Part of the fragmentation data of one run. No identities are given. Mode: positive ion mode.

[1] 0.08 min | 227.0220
mz|RelativeIntensity
55.055|49.4
57.034|38.4
57.070|100.0
69.070|79.5
71.086|34.7
81.070|31.4
83.086|56.6
85.101|28.0
93.070|31.7
95.086|28.4
97.102|54.1
131.085|35.4
171.080|36.9
171.117|40.2

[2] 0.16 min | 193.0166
mz|RelativeIntensity
57.070|65.7
73.047|66.2
81.070|60.3
93.070|63.4
95.086|83.8
105.070|62.7
107.086|71.5
119.085|62.5
121.101|68.9
135.081|64.2
135.116|62.3
149.096|58.8
167.055|100.0
193.016|57.3

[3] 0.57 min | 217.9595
mz|RelativeIntensity
57.034|9.9
73.047|17.0
86.061|6.1
91.058|16.4
152.031|5.4
176.933|14.6
194.944|100.0
195.943|14.4
196.942|13.3
198.024|6.1
200.053|33.3
203.143|6.3
212.954|8.6
217.959|23.0

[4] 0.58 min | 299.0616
mz|RelativeIntensity
74.097|17.9
95.086|13.8
131.086|10.8
133.101|16.4
145.101|14.2
155.085|10.3
159.117|14.0
173.132|8.3
187.111|17.1
211.148|13.9
222.776|10.0
253.195|17.8
283.030|15.6
299.061|100.0

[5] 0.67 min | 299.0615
mz|RelativeIntensity
74.097|19.2
109.101|13.9
131.086|13.1
133.101|10.5
145.101|10.0
155.086|12.2
159.117|11.1
185.096|10.2
187.112|17.1
197.132|9.5
253.195|18.6
281.053|8.8
283.030|12.4
299.062|100.0

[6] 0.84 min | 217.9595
mz|RelativeIntensity
57.034|14.6
73.047|10.1
86.061|8.9
91.058|14.4
107.086|6.0
126.016|6.3
152.032|8.8
176.933|14.2
194.944|100.0
195.943|15.2
196.939|12.6
200.053|43.1
203.143|8.8
217.959|22.0

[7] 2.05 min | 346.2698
mz|RelativeIntensity
57.071|6.5
74.097|100.0
119.085|5.8
128.153|5.7
142.158|7.1
144.120|5.9
154.123|14.8
172.132|11.6
196.132|9.5
214.144|12.2
269.749|5.6

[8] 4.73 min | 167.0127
mz|RelativeIntensity
57.045|4.2
80.945|4.0
81.070|3.2
84.960|100.0
92.050|4.5
93.058|3.6
102.971|11.2
107.086|4.6
116.966|17.6
125.986|3.7
128.951|8.2
139.982|16.2
144.961|6.3
154.969|3.7

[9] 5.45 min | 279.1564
mz|RelativeIntensity
57.071|4.5
59.050|4.4
71.086|4.9
74.097|7.3
80.948|8.4
82.945|6.2
86.992|4.2
93.070|8.0
95.086|7.3
123.117|4.4
133.101|5.4
189.976|4.3
266.999|7.9
279.157|100.0

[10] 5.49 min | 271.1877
mz|RelativeIntensity
69.070|3.4
70.066|3.0
74.097|3.5
84.960|3.0
93.070|2.9
95.086|3.2
105.070|3.1
109.102|3.8
119.085|3.5
121.101|2.9
123.080|3.1
171.117|3.1
185.095|3.0
271.188|100.0

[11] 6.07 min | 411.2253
mz|RelativeIntensity
57.070|10.8
74.097|100.0
75.100|5.5
80.948|4.4
83.022|19.6
107.085|4.3
119.086|4.5
159.116|4.5
221.821|3.8
269.188|11.6
303.317|4.0
351.192|29.6
352.195|6.5
411.225|68.1

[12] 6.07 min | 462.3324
mz|RelativeIntensity
57.071|6.6
74.097|52.1
149.096|5.8
175.112|5.7
223.186|5.9
227.143|26.2
228.147|3.9
255.137|6.1
269.190|100.0
270.192|23.9
297.184|8.5
298.188|3.8
329.210|34.5
330.216|8.9

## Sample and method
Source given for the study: environmental samples
Acquired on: Q Exactive HF
Preparation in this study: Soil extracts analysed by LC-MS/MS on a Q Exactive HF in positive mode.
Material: forest soil
Method: positive mode LC-MS/MS, Q Exactive HF
Setting: forest
Study: Tuebingen Forest Soil Meta-Metabolome
